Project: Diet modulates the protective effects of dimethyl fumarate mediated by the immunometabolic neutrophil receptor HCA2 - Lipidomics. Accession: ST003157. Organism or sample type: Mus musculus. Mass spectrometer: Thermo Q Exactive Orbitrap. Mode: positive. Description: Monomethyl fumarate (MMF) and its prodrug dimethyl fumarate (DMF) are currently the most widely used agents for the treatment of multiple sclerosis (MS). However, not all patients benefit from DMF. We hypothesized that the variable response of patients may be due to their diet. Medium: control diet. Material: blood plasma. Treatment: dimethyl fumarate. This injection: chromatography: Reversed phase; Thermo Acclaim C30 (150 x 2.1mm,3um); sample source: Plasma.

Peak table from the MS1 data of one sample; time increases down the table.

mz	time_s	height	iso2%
668.1759	177	1.4e6	-
822.0142	177	1.4e6	-
600.3917	177	1.3e6	-
1046.3182	177	1.2e6	-
977.9385	177	1.2e6	-
831.8577	177	1.1e6	-
584.3074	177	1.1e6	-
717.7948	177	9.7e5	-
592.3333	177	7.7e5	-
855.8738	179	9.9e6	-
943.2573	179	7.4e6	-
957.9320	179	6.0e6	-
712.2020	179	5.0e6	-
891.5724	179	4.4e6	-
847.5454	179	4.1e6	-
722.9577	179	2.9e6	-
987.2837	179	2.9e6	-
916.2545	179	2.5e6	-
615.0674	179	2.1e6	-
846.8687	179	1.7e6	-
893.5564	179	1.6e6	-
667.9242	179	1.5e6	-
875.8835	179	1.5e6	-
908.2322	179	1.5e6	-
960.2799	179	1.4e6	-
922.9075	179	1.4e6	-
586.3056	179	1.2e6	-
869.5602	182	5.1e6	-
723.4592	182	4.4e6	-
690.1888	182	3.4e6	-
871.8933	182	2.8e6	-
827.8671	182	2.1e6	-
890.5603	182	1.8e6	-
1027.6647	182	1.7e6	-
861.2089	182	1.7e6	-
963.5980	182	1.6e6	-
765.9845	182	1.5e6	-
817.5196	182	1.3e6	-
938.2503	182	1.1e6	-
825.8542	185	8.8e6	-
1029.6242	185	8.4e6	-
811.1791	185	7.6e6	-
496.3867	185	6.3e6	-
1014.1519	185	6.2e6	-
496.2782	185	3.6e6	-
1295.8093	185	3.4e6	-
1230.2670	185	3.2e6	-
835.1891	185	2.7e6	-
879.2165	185	2.4e6	-
313.2718	185	2.3e6	-
1406.3696	185	2.0e6	-
1317.8176	185	1.7e6	-
1230.7662	185	1.7e6	-
783.1691	185	1.5e6	-
790.8296	185	1.5e6	-
879.8854	185	1.4e6	-
1024.6562	185	1.3e6	-
796.5040	189	6.1e6	-
825.5341	189	3.3e6	-
849.5284	189	3.0e6	-
1513.0145	189	2.8e6	-
803.5191	189	2.3e6	-
850.2001	189	2.2e6	-
1252.2793	189	2.1e6	-
1340.3324	189	2.0e6	-
1273.7944	189	1.9e6	-
1362.3427	189	1.6e6	-
1010.6414	189	1.6e6	-
820.8486	189	1.5e6	-
781.5070	189	1.5e6	-
1252.7787	189	1.4e6	-
1534.9954	191	9.1e6	-
572.3681	191	7.5e6	-
1274.3205	191	5.4e6	-
841.8707	191	3.4e6	-
1026.6574	191	2.7e6	-
1208.2544	191	2.4e6	-
752.4773	191	2.4e6	-
1141.7126	191	2.2e6	-
805.8399	191	2.2e6	-
820.1798	191	1.8e6	-
776.4906	191	1.8e6	-
1057.7870	194	6.4e6	-
511.3865	194	5.6e6	-
781.8288	194	4.8e6	-
767.1534	194	4.2e6	-
1023.7205	194	3.7e6	-
1098.1901	194	2.4e6	-
1163.7256	194	2.3e6	-
1186.2423	194	2.2e6	-
1120.2023	194	2.0e6	-
791.8439	194	1.9e6	-
1075.6763	194	1.9e6	-
737.8031	194	1.8e6	-
1055.6346	194	1.6e6	-
813.1916	194	1.5e6	-
791.1639	194	1.5e6	-
1098.6894	194	1.4e6	-
989.6382	194	1.3e6	-
836.1991	194	1.2e6	-
1011.6465	194	1.2e6	-
1049.7346	198	3.8e6	-
1069.1873	198	3.5e6	-
777.1687	198	3.4e6	-
1090.6960	198	2.5e6	-
767.8215	198	2.3e6	-
1053.6728	198	2.2e6	-
680.4441	198	1.9e6	-
946.1152	198	1.6e6	-
1113.2126	198	1.5e6	-
757.1515	198	1.3e6	-
1032.1486	198	1.0e6	-
551.3789	200	9.7e6	-
733.1431	200	7.0e6	-
487.3505	200	6.6e6	-
747.8183	200	5.6e6	-
762.4937	200	4.8e6	-
560.3090	200	4.1e6	-
492.3059	200	2.2e6	-
651.0944	200	2.1e6	-
309.2771	200	2.1e6	-
936.5646	200	1.8e6	-
967.6243	200	1.5e6	-
666.4388	200	1.5e6	-
718.4678	203	9.6e6	-
1002.6464	203	7.4e6	-
1024.6593	203	5.2e6	-
480.3068	203	4.8e6	-
879.5726	203	3.4e6	-
1046.6682	203	3.0e6	-
901.5851	203	3.0e6	-
636.4195	203	2.4e6	-
914.5498	203	2.0e6	-
923.5996	203	1.8e6	-
906.0376	203	1.1e6	-
592.3930	203	1.0e6	-
688.1075	203	8.5e5	-
826.4978	206	4.7e6	-
848.5114	206	4.1e6	-
857.5593	206	4.0e6	-
870.5249	206	3.7e6	-
817.9845	206	3.7e6	-
892.5375	206	3.1e6	-
862.0106	206	3.1e6	-
839.9979	206	3.0e6	-
607.0681	206	2.2e6	-
621.7434	206	2.2e6	-
562.3457	206	1.9e6	-
884.0241	206	1.7e6	-
950.6077	206	1.5e6	-
578.0521	206	1.1e6	-
872.0289	206	9.6e5	-
654.0926	206	7.0e5	-
994.6344	206	6.9e5	-
809.4717	206	6.8e5	-
639.4161	206	6.8e5	-
912.5352	206	6.3e5	-
673.4326	206	5.1e5	-
480.3430	208	6.5e6	-
570.3508	208	4.5e6	-
835.5475	208	4.4e6	-
804.4853	208	4.2e6	-
884.0668	208	3.3e6	-
795.9714	208	3.3e6	-
782.4717	208	3.3e6	-
813.5338	208	3.2e6	-
773.9587	208	2.8e6	-
906.0804	208	2.2e6	-
374.3011	208	2.0e6	-
928.0932	208	2.0e6	-
352.3193	208	1.7e6	-
610.4000	208	8.6e5	-
784.5751	208	8.4e5	-
740.5484	208	7.5e5	-
787.9593	208	6.7e5	-
577.7182	208	6.0e5	-
625.0748	208	6.0e5	-
335.2929	208	5.5e5	-
956.6054	208	4.5e5	-
862.0545	212	3.8e6	-
791.5216	212	2.4e6	-
751.9455	212	1.9e6	-
679.4145	212	1.9e6	-
760.4597	212	1.4e6	-
828.6000	212	6.5e5	-
890.5661	212	6.5e5	-
1370.8048	212	5.8e5	-
730.4339	212	5.4e5	-
873.5447	212	5.3e5	-
738.4457	212	5.1e5	-
868.5525	212	4.3e5	-
586.3898	214	7.5e6	-
818.0284	214	5.1e6	-
840.0417	214	4.7e6	-
445.2673	214	1.8e6	-
769.5070	214	1.6e6	-
1282.7532	214	9.8e5	-
747.4951	214	9.1e5	-
1326.7797	214	8.4e5	-
580.7139	214	7.6e5	-
